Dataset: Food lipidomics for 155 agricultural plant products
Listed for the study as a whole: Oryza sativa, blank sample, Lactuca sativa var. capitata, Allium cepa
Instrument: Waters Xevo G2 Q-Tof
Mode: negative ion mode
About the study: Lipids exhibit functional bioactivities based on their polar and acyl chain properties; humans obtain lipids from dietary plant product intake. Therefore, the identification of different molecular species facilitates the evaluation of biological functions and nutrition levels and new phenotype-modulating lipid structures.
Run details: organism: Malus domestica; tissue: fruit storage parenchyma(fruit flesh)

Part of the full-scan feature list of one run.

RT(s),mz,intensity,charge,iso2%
310,599.527,3.4e2,-,-
310,802.564,3.0e2,1,-
310,227.938,2.1e2,-,-
310,724.529,2.0e2,-,-
310,973.600,1.1e2,-,-
311,972.609,1.7e2,-,-
311,200.858,1.9e2,-,-
311,219.847,3.3e2,-,-
311,144.884,2.4e2,-,-
311,697.485,2.3e2,-,-
312,812.581,3.3e2,-,-
312,159.979,2.0e2,-,-
312,699.594,1.9e2,-,-
312,696.463,3.8e2,-,-
312,688.568,3.3e2,-,-
312,133.036,1.7e2,-,-
312,299.208,1.6e2,-,-
312,142.045,1.2e2,-,-
312,770.566,3.6e2,-,-
312,873.639,2.8e2,-,-
312,1259.717,1.6e2,-,-
312,910.585,3.7e2,-,-
312,844.597,1.7e2,-,-
312,698.485,1.5e2,-,-
312,690.556,1.3e2,-,-
313,698.601,3.2e2,-,-
313,857.636,2.6e2,-,-
313,106.043,1.1e2,-,-
313,107.026,3.4e2,-,-
313,322.716,3.2e2,-,-
313,653.581,1.9e2,-,-
313,101.933,2.0e2,-,-
313,1260.720,1.7e2,-,-
313,973.602,1.3e2,-,-
313,320.721,2.4e2,-,-
314,843.600,2.4e2,-,-
314,875.623,2.2e2,-,-
314,299.201,2.7e2,-,-
314,141.021,1.1e2,-,-
315,322.711,4.5e2,-,-
315,947.629,2.9e2,-,-
315,227.932,2.4e2,-,-
315,134.893,1.8e2,-,-
315,121.041,1.7e2,-,-
315,972.655,1.6e2,-,-
315,859.608,4.2e2,-,-
315,320.716,3.4e2,-,-
315,124.049,2.9e2,-,-
315,851.632,2.3e2,-,-
315,195.812,1.1e2,-,-
315,1022.531,4.5e2,-,-
315,691.429,3.3e2,-,-
315,856.591,3.2e2,-,-
316,1021.537,3.2e2,-,-
316,931.683,2.6e2,-,-
316,918.689,2.4e2,-,-
316,107.024,2.1e2,-,-
316,972.621,2.1e2,-,-
317,137.010,3.3e2,-,-
317,988.613,2.9e2,-,-
317,1001.661,2.5e2,-,-
317,1025.528,2.5e2,-,-
317,928.688,3.6e2,-,-
317,978.555,3.2e2,-,-
317,958.675,1.9e2,-,-
318,902.695,3.4e2,-,-
318,962.634,1.3e2,-,-
318,1261.734,9.7e1,-,-
319,1000.673,3.7e2,-,-
319,1047.705,3.0e2,-,-
319,786.603,1.2e2,-,-
319,182.838,1.2e2,-,-
320,882.648,2.7e2,-,-
320,115.921,1.4e2,-,-
320,802.549,2.5e2,-,-
321,691.443,1.7e2,-,-
321,134.038,1.7e2,-,-
321,697.458,1.6e2,-,-
321,144.881,3.5e2,-,-
321,693.448,2.3e2,-,-
321,318.727,1.4e2,-,-
321,1047.685,9.9e1,-,-
321,227.942,1.8e2,-,-
321,692.436,1.5e2,-,-
321,197.806,2.9e2,-,-
322,299.201,3.9e2,-,-
322,146.969,2.5e2,-,-
322,124.052,1.9e2,-,-
322,116.931,1.7e2,-,-
322,717.605,1.7e2,-,-
322,814.558,1.4e2,-,-
322,121.045,2.0e2,-,-
322,200.860,1.7e2,-,-
322,106.041,1.4e2,-,-
322,215.938,1.0e2,-,-
322,137.010,2.2e2,-,-
322,123.057,2.1e2,-,-
322,670.457,1.9e2,-,-
322,320.725,1.5e2,-,-
322,694.447,1.1e2,-,-
322,1262.738,2.2e2,-,-
323,785.581,3.7e2,-,-
323,322.722,3.6e2,-,-
323,219.850,2.5e2,-,-
323,159.975,2.0e2,-,-
323,843.601,1.8e2,-,-
323,693.435,2.0e2,-,-
323,299.196,4.0e2,-,-
323,221.839,1.4e2,-,-
323,136.050,1.0e2,-,-
323,859.625,3.5e2,-,-
323,121.041,1.4e2,-,-
323,694.467,9.5e1,-,-
324,318.718,1.8e2,-,-
324,829.466,1.6e2,-,-
324,118.924,1.4e2,-,-
324,199.804,3.5e2,-,-
324,195.815,2.3e2,-,-
324,116.929,1.3e2,-,-
324,671.471,4.1e2,-,-
324,691.432,2.9e2,1,-
324,796.576,1.6e2,-,-
325,873.643,3.8e2,-,-
325,182.838,2.4e2,-,-
325,227.936,2.1e2,-,-
325,134.894,1.4e2,-,-
325,122.038,1.1e2,-,-
325,814.562,3.8e2,-,-
325,221.844,1.2e2,-,-
325,828.568,1.0e2,-,-
325,192.030,9.1e1,-,-
326,872.633,4.2e2,-,-
326,827.591,1.8e2,-,-
326,148.053,1.7e2,-,-
326,666.606,1.6e2,-,-
326,670.471,1.4e2,-,-
326,696.470,3.2e2,-,-
326,324.718,3.0e2,-,-
326,697.484,2.6e2,1,-
326,159.979,2.0e2,-,-
326,700.608,1.9e2,-,-
326,142.884,4.3e2,-,-
326,729.595,3.1e2,-,-
327,858.611,4.2e2,-,-
327,195.813,2.3e2,-,-
327,891.702,1.0e2,-,-
327,121.039,2.3e2,-,-
327,694.446,1.1e2,-,-
327,885.646,1.0e2,-,-
327,890.691,4.7e2,-,-
327,699.579,2.0e2,-,-
328,693.449,2.5e2,-,-
328,863.639,2.0e2,-,-
328,182.832,1.2e2,-,-
328,984.659,4.5e2,-,-
328,824.668,2.8e2,1,-
328,907.672,2.3e2,-,-
328,696.481,2.1e2,-,-
328,859.631,2.2e2,-,-
328,826.583,3.1e2,-,-
328,873.612,2.0e2,-,-
329,197.815,2.0e2,-,-
329,985.668,3.3e2,-,-
329,895.673,1.4e2,-,-
329,134.896,2.3e2,-,-
329,322.720,4.4e2,-,-
329,320.722,2.6e2,-,-
329,200.859,2.0e2,-,-
330,858.612,3.7e2,-,-
330,130.043,1.3e2,-,-
330,219.845,2.4e2,-,-
330,941.732,1.2e2,-,-
330,991.709,2.2e2,-,-
330,1018.674,2.1e2,-,-
330,859.600,1.8e2,-,-
330,890.688,1.5e2,-,-
330,872.640,3.5e2,-,-
330,860.650,2.5e2,-,-
331,159.974,2.2e2,-,-
331,1018.653,2.0e2,-,-
331,221.839,1.5e2,-,-
331,956.603,9.7e1,-,-
331,101.934,2.3e2,-,-
331,1035.508,1.9e2,-,-
331,932.615,3.2e2,-,-
331,904.715,3.2e2,-,-
331,124.054,1.8e2,-,-
331,137.010,1.5e2,-,-
331,842.594,3.2e2,-,-
331,954.662,3.2e2,-,-
331,1034.552,2.6e2,-,-
331,956.620,2.0e2,-,-
332,941.711,3.6e2,-,-
332,320.717,3.6e2,-,-
332,694.452,3.5e2,-,-
332,1059.714,2.8e2,-,-
332,261.894,1.1e2,-,-
333,139.003,2.5e2,-,-
333,856.565,1.8e2,-,-
334,1598.200,1.9e2,-,-
